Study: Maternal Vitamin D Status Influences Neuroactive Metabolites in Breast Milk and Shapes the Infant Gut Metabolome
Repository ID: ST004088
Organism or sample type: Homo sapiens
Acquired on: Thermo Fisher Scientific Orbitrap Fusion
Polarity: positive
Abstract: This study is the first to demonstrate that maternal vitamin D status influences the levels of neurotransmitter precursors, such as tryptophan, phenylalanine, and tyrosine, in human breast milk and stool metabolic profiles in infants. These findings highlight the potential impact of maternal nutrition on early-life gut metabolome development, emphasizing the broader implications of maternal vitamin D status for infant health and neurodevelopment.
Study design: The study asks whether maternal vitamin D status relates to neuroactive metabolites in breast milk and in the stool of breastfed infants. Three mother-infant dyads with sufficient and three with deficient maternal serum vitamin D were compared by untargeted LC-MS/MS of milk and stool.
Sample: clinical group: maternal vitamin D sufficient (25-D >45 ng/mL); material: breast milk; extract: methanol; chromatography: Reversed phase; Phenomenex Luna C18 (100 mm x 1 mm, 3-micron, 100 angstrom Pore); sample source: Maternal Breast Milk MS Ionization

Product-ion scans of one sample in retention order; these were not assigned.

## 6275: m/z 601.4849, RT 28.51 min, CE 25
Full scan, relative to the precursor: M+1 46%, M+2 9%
197.012,23
213.007,28
214.986,35
229.001,100
230.001,24
232.996,18
238.002,14
247.012,32
252.017,31
267.090,13

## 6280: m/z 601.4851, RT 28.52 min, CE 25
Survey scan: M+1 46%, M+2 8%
197.012,22
198.991,23
213.007,38
214.007,24
214.986,49
215.986,35
216.983,30
229.001,100
230.002,77
230.999,74

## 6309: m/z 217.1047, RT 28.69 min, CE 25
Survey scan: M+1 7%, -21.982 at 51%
150.937,13
150.951,9
194.207,8
202.078,26
217.105,100

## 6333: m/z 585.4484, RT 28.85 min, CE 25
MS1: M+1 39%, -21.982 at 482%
74.092,25
84.011,25
138.854,27
202.078,100
541.070,35

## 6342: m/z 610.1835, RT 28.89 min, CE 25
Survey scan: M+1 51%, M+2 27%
167.055,16
202.078,27
225.909,9
237.112,11
238.116,8
239.095,22
299.061,18
306.872,9
355.070,100
356.072,30

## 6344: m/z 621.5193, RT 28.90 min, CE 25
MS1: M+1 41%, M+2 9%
137.155,21
186.829,20
202.078,65
436.353,20
602.490,100
603.488,100

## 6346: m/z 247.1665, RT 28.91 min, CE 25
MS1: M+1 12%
54.943,10
76.989,11
77.887,10
124.087,100
156.884,11
202.078,33

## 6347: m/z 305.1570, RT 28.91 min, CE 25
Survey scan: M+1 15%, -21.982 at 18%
60.055,12
60.963,14
100.876,11
110.033,12
150.936,29
150.943,16
202.078,43
236.055,12
305.157,100

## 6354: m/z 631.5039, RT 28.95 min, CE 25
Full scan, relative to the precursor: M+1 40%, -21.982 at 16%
101.084,32
111.927,28
119.900,32
195.905,31
202.078,100
237.112,46
482.240,34
497.969,34

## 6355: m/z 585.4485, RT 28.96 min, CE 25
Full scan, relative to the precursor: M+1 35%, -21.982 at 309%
85.080,1
147.128,1
150.931,2
150.937,3
202.078,4
247.053,2
314.317,1
485.360,2
530.388,2
585.448,100

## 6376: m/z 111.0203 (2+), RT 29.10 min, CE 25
69.045,100
70.048,9
97.010,13
99.512,7
106.015,9
108.517,17
111.020,7
115.964,8
173.546,10
202.078,18

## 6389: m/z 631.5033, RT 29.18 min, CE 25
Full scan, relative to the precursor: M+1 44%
107.959,27
117.932,30
121.162,27
140.982,27
163.089,32
202.078,100
257.943,32
428.186,33
436.730,32

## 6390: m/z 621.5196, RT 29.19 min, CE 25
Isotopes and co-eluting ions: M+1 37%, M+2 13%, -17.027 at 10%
150.907,9
150.930,13
150.938,12
175.862,9
202.078,26
506.418,9
582.769,11
602.490,100
603.489,97
604.490,24

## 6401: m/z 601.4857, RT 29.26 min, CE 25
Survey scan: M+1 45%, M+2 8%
197.012,22
213.007,33
214.986,32
229.001,100
230.002,12
232.996,20
238.002,12
247.012,30
252.018,28
601.485,80

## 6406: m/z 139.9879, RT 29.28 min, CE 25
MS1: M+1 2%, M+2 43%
72.599,43
100.268,46
116.972,100

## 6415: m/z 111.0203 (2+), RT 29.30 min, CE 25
62.525,9
69.045,100
81.822,9
97.010,14
100.011,11
108.517,16
111.020,12
133.975,10
173.548,47
202.078,27

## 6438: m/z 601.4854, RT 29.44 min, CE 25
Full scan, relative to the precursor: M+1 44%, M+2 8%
197.012,8
213.007,12
214.986,11
229.001,37
232.996,7
247.012,10
252.018,11
267.090,6
281.106,8
601.485,100

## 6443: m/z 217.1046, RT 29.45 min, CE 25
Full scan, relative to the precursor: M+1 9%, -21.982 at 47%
150.929,17
150.937,35
150.961,16
202.078,41
203.877,18
217.105,100

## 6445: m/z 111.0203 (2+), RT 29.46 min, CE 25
64.898,7
69.045,100
88.503,11
97.010,17
99.512,8
108.517,17
111.020,15
115.964,14
173.543,10
202.078,17

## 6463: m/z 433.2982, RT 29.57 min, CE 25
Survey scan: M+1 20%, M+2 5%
202.078,9
214.986,7
229.002,9
281.105,5
297.102,4
393.298,100
433.298,46

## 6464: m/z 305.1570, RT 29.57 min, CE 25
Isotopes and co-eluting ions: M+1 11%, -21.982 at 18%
72.899,5
93.087,5
150.911,8
150.927,5
150.935,11
150.943,6
202.078,17
295.833,7
305.157,100

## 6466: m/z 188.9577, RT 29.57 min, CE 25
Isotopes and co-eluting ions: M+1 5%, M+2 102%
106.905,100
147.931,39
165.941,11
188.958,8

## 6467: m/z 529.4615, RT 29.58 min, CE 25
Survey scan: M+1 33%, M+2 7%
111.117,17
150.935,29
161.096,42
192.969,17
193.169,17
202.078,53
219.174,75
235.170,100
392.005,20
446.653,16

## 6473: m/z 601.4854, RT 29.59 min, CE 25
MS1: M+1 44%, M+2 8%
197.012,21
213.007,32
214.986,33
229.001,100
232.996,16
247.012,27
252.018,30
267.090,14
281.106,19
283.085,12

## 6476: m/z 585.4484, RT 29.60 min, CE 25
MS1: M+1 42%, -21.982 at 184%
94.943,1
202.078,3
299.052,1
310.358,1
529.386,2
544.086,1
585.448,100

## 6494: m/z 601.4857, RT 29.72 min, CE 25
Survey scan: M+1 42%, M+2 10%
213.007,2
214.986,1
229.001,6
247.012,2
252.018,2
267.090,2
281.106,4
283.085,2
297.100,2
601.485,100

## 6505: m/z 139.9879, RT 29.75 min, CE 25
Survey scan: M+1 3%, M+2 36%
75.981,82
104.954,73
116.972,100
139.988,89

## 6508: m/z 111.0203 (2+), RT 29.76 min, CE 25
69.045,100
76.612,11
78.337,10
79.891,11
97.009,25
108.518,23
111.020,12
115.964,11
173.546,23
202.078,27

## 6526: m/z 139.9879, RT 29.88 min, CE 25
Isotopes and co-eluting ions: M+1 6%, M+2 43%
100.976,48
111.045,50
116.972,100
136.114,48
137.042,47

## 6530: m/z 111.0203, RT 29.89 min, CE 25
69.045,100
70.048,9
97.009,14
111.020,8

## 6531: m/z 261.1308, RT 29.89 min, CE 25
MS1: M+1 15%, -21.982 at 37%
148.854,6
202.078,20
216.926,7
261.131,100

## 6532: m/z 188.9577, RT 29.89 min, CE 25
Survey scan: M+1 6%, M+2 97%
106.905,100
147.931,63
150.938,5
165.941,21
188.958,5

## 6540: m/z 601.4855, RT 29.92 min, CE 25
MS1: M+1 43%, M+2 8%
197.012,7
202.078,6
213.007,8
214.986,7
229.001,25
232.997,5
247.012,11
252.018,8
281.106,7
601.486,100

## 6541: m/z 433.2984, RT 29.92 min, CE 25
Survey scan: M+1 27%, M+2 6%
150.935,10
202.078,13
214.986,6
229.001,18
267.090,5
281.105,8
283.084,6
331.408,5
393.298,100
433.298,44

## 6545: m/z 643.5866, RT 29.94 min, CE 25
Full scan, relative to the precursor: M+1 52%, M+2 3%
202.078,8
229.001,7
601.486,50
602.488,100
603.486,46
643.587,11

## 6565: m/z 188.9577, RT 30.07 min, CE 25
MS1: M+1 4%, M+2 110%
53.901,4
59.024,4
76.879,5
106.905,100
109.084,4
147.931,71
157.908,5
165.942,11
188.958,15

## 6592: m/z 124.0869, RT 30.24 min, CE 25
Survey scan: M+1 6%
83.060,4
124.087,100

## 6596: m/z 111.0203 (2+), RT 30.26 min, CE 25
69.045,100
83.685,11
88.004,43
88.503,15
99.512,26
115.964,19
150.930,18
150.937,22
173.543,12
202.078,26

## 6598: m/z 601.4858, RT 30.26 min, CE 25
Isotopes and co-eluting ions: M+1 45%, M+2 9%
197.012,23
198.991,13
213.007,39
214.986,37
229.001,100
232.996,18
247.012,33
252.018,28
267.090,15
281.106,14

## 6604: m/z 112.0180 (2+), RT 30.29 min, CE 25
57.381,35
69.599,35
97.010,77
98.007,49
108.518,51
115.964,36
172.004,36
173.544,68
178.428,35
202.078,100

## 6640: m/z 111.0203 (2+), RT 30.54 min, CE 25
69.045,100
97.009,23
99.512,19
108.517,15
111.020,27
123.158,9
133.975,12
173.545,20
202.078,26
212.105,11

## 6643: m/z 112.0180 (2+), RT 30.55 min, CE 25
54.010,39
55.393,34
78.249,35
97.009,35
109.515,52
115.964,50
127.655,34
128.161,34
149.252,34
202.078,100

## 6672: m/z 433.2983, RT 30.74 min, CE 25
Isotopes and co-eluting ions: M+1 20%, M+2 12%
177.784,4
202.078,13
205.867,4
229.002,10
381.359,5
393.298,100
433.299,74

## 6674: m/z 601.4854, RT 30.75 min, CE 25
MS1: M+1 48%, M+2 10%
197.011,6
213.007,8
214.986,9
229.001,26
232.997,5
247.012,9
252.018,7
267.090,4
281.106,4
601.486,100

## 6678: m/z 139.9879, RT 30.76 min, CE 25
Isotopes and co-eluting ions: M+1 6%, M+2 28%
63.941,60
73.004,67
79.054,65
82.072,67
118.967,100

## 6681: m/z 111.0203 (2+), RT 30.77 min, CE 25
56.958,12
69.045,100
70.048,15
82.155,12
88.004,23
88.836,12
99.512,24
115.964,28
175.140,13
202.078,30

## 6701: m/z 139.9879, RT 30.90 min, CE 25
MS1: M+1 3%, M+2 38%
53.611,78
71.874,88
89.916,84
116.972,100
121.278,86

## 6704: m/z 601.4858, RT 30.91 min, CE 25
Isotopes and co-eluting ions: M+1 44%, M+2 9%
197.011,27
213.007,30
214.986,31
229.002,100
232.997,21
247.012,34
252.018,29
267.090,19
281.106,29
283.085,16

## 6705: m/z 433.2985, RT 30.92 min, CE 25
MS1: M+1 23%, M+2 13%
202.078,22
213.007,20
214.987,14
229.001,59
267.090,12
281.105,16
283.085,13
297.100,11
393.298,100
433.299,77

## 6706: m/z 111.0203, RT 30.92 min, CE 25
55.063,7
69.045,100
88.004,48
97.010,10

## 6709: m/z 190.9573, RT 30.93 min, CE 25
108.904,100
149.931,50
167.941,11
190.957,7

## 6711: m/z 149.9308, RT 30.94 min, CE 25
53.431,94
58.659,100
69.607,91
75.717,94
82.216,85
91.617,99
142.343,97
146.126,98

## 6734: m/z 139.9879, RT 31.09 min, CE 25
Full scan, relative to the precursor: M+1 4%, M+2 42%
52.067,25
62.681,26
74.237,25
90.055,24
116.972,100

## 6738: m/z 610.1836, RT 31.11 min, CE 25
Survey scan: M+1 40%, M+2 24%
91.058,7
202.078,19
239.095,29
240.096,7
285.010,17
297.716,6
299.061,23
355.070,100
356.071,23
498.515,8

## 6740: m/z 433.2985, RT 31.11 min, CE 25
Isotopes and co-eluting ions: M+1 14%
150.931,13
197.012,10
202.078,24
213.007,18
214.986,24
229.001,55
267.091,15
281.106,15
393.298,100
433.299,73

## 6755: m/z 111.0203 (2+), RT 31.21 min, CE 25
69.045,100
97.009,40
99.512,13
108.518,17
111.020,19
115.964,25
131.664,13
173.547,19
202.078,33
212.037,14

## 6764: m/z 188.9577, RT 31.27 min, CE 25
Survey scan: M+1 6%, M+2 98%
106.905,100
147.931,65
150.928,6
150.936,6
165.942,10

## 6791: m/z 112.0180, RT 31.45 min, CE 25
55.694,90
62.656,100
63.411,74
64.791,76
67.253,72

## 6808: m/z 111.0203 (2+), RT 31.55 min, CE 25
69.045,100
70.048,11
97.010,44
99.512,15
108.518,39
111.020,38
115.964,18
133.975,15
173.549,10
202.078,20

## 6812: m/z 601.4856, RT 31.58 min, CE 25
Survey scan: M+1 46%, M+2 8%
197.012,20
213.007,32
214.986,25
229.001,100
232.996,24
247.012,37
252.017,30
267.090,23
281.106,31
283.085,16

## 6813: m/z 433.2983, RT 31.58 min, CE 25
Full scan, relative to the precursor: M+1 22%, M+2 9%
197.012,24
202.078,16
213.007,39
214.986,43
229.002,89
230.001,13
267.090,16
281.105,14
393.298,70
433.299,100

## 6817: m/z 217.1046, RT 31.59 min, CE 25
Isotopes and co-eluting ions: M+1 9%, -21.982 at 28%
89.088,13
138.957,12
140.889,12
150.934,18
202.078,33
217.105,100

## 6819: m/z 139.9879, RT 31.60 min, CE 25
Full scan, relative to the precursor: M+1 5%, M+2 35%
53.339,34
54.826,35
56.858,31
63.552,31
75.221,32
92.329,34
102.972,30
116.972,100
129.632,30
139.988,44

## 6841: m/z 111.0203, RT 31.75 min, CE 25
54.570,8
59.467,8
59.601,8
69.045,100
72.580,10
84.307,8
97.009,33
99.512,9
108.518,11
111.020,12

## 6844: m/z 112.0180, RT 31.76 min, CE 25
88.004,22
97.009,74
98.007,100
100.011,69
112.018,38

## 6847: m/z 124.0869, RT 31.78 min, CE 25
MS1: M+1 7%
83.060,2
124.087,100

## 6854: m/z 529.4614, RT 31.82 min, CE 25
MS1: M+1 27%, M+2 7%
149.961,13
161.096,30
202.078,44
219.174,52
233.190,20
235.169,100
280.896,13

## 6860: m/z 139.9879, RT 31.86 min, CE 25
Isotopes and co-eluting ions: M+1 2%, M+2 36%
70.056,28
81.950,30
88.113,30
93.008,28
116.972,100

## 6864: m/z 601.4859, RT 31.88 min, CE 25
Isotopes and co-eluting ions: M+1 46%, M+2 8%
197.011,5
202.078,6
213.007,7
214.986,14
229.001,32
232.997,4
267.091,4
281.106,7
283.084,4
601.486,100

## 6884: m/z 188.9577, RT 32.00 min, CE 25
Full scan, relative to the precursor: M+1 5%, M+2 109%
106.904,100
147.931,51
165.942,8
188.957,6

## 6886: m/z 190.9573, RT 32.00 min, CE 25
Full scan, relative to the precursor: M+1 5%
108.904,100
149.931,18
167.942,5

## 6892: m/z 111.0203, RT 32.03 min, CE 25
67.984,11
69.045,100
73.885,12
97.010,28
111.020,13

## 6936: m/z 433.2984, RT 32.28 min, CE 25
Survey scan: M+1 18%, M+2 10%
197.012,7
198.991,8
202.078,7
213.006,11
214.986,13
229.001,38
267.090,7
281.106,7
393.297,100
433.298,51

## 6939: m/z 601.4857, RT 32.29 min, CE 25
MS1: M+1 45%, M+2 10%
213.007,3
214.986,2
229.001,12
247.012,4
252.018,3
267.089,2
281.106,8
283.085,3
297.100,3
601.486,100

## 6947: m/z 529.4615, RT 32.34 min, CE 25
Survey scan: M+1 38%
104.873,32
161.096,80
202.078,100
203.107,32
219.175,67
235.169,84
467.043,29
506.999,33

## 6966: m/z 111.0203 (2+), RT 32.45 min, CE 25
69.045,100
97.010,44
99.512,16
100.011,15
106.015,10
108.517,35
111.020,24
115.964,12
173.544,17
202.078,22

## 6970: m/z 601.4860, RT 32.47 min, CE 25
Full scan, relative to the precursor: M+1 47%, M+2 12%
213.007,32
229.001,100
232.996,19
247.012,33
252.018,22
267.090,35
281.105,47
283.085,27
297.100,24
601.486,20

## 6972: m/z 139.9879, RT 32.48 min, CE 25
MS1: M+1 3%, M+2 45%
58.081,25
81.954,26
90.098,26
103.046,22
116.972,100

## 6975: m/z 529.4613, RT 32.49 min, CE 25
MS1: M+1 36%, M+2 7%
149.060,24
161.096,34
161.859,16
165.055,20
202.078,46
203.106,27
219.174,100
220.178,21
221.117,21
235.169,90

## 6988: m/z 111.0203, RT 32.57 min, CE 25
53.964,10
55.457,11
57.126,9
62.160,9
69.045,100
84.433,9
87.234,9
89.827,8
108.518,24
111.020,14

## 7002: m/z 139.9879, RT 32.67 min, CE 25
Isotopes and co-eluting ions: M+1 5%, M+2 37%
55.894,24
108.984,21
116.972,100
139.988,33

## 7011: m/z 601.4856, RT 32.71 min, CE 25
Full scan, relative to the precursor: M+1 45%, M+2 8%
197.012,3
213.007,5
214.986,6
229.001,15
232.996,3
247.012,5
252.017,4
267.090,3
281.106,3
601.485,100

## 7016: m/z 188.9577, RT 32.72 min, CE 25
106.905,100
147.931,48
150.930,4
150.938,5
165.942,8

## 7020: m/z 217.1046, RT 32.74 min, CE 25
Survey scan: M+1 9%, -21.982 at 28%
67.058,9
88.916,10
96.046,9
158.917,10
171.186,9
178.036,10
202.078,28
209.836,9
217.105,100

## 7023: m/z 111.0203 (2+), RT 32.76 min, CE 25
69.045,100
88.503,16
97.009,35
99.512,28
108.518,40
111.020,13
133.974,18
147.341,12
173.545,23
202.078,31

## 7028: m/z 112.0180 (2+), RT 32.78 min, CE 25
97.009,59
98.007,46
100.510,45
108.518,49
109.515,81
115.964,89
150.876,40
173.542,58
173.550,60
202.078,100

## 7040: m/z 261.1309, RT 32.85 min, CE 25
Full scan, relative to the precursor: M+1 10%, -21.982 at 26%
147.949,11
202.078,37
247.747,12
261.131,100

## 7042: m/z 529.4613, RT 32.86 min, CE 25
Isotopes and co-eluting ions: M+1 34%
112.841,31
149.899,36
161.096,50
202.078,100
219.174,84
235.170,88
238.100,31
322.346,34
416.219,33
529.462,71

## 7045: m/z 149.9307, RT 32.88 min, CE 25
54.434,87
59.101,83
72.491,79
85.524,88
119.583,98
132.528,84
148.105,100

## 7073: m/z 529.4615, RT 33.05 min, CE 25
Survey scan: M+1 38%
202.078,35
214.080,11
219.174,18
224.007,12
235.169,21
247.773,11
339.376,16
449.540,12
487.452,17
529.462,100

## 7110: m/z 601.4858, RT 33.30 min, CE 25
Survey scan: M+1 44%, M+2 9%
197.012,4
198.991,3
202.078,3
213.007,8
214.986,7
229.001,22
267.090,3
281.105,4
283.085,3
601.485,100

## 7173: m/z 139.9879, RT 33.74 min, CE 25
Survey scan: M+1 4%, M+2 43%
54.530,64
54.590,59
57.211,61
63.836,57
66.271,56
67.320,55
68.183,54
71.713,57
113.345,63
116.972,100

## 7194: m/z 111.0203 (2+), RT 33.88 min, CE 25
69.045,17
97.009,100
99.512,40
106.015,30
108.517,54
111.020,22
115.964,41
116.972,15
133.975,23
202.078,20

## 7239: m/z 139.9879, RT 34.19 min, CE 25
58.034,35
63.745,30
80.044,36
91.781,36
101.763,35
108.363,31
113.270,35
116.972,100
123.307,37
124.325,35

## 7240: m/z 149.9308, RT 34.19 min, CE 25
56.629,92
63.099,85
64.143,82
64.844,84
67.058,89
72.436,84
102.536,78
104.218,87
108.242,85
141.357,100

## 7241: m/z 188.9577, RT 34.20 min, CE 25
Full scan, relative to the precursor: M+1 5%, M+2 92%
106.904,100
147.931,71
150.938,5
165.942,11

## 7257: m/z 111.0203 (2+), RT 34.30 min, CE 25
69.045,11
88.004,12
97.009,100
99.512,27
106.015,22
108.518,39
111.020,12
115.964,27
133.975,19
202.078,11

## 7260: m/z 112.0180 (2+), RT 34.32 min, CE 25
88.503,30
97.010,100
98.007,66
99.512,43
100.510,36
106.015,32
108.517,51
109.515,50
115.964,38
133.974,34

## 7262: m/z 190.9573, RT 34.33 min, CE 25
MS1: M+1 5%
108.904,100
149.931,59
167.941,14

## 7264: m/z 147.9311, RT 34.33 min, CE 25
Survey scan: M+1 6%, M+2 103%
59.998,18
64.021,18
64.927,46
102.082,17
106.904,21
123.964,100
131.136,19
